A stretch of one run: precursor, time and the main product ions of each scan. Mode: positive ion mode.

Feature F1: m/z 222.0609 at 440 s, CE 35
m/z | I [%]
----- | -----
113.089 | 10
169.086 | 12
187.060 | 100
204.171 | 14
204.879 | 17

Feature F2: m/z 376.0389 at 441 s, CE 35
m/z | I [%]
----- | -----
307.977 | 100

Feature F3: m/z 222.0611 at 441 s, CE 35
m/z | I [%]
----- | -----
113.091 | 8
169.043 | 9
186.850 | 100
204.178 | 13
204.997 | 10

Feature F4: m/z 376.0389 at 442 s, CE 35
m/z | I [%]
----- | -----
307.976 | 100

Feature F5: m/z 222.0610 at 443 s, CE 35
m/z | I [%]
----- | -----
113.032 | 8
169.097 | 9
186.871 | 100
204.175 | 11
205.023 | 12

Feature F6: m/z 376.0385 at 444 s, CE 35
m/z | I [%]
----- | -----
307.976 | 100

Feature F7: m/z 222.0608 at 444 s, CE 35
m/z | I [%]
----- | -----
113.040 | 8
169.030 | 10
186.877 | 100
204.130 | 11
204.883 | 13

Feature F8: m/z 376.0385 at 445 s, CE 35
m/z | I [%]
----- | -----
307.965 | 100

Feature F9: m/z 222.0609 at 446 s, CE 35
m/z | I [%]
----- | -----
113.023 | 8
169.048 | 10
186.874 | 100
204.161 | 11
204.950 | 13

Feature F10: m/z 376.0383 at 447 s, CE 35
m/z | I [%]
----- | -----
307.960 | 100

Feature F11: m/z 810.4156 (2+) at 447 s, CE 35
m/z | I [%]
----- | -----
308.207 | 4
456.286 | 4
666.085 | 23
680.067 | 77
680.968 | 7
722.681 | 22
727.723 | 6
736.357 | 100
737.006 | 67
787.863 | 15
788.520 | 14
793.191 | 11
793.966 | 4
801.725 | 5
994.439 | 7
1065.436 | 13
1066.479 | 7
1164.507 | 26
1165.573 | 14
1166.547 | 4
1221.543 | 11
1222.577 | 7

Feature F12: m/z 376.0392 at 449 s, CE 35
m/z | I [%]
----- | -----
307.952 | 100

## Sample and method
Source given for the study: Eucalyptus camaldulensis
Acquired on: LTQ-FT (Thermo Fisher Scientific)
This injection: organism: Eucalyptus camaldulensis; isolate: KDRI2022_SE32_EC0001; tissue: leaf
Study: Eucalyptus camaldulensis leaf metabolite analysis
Accession: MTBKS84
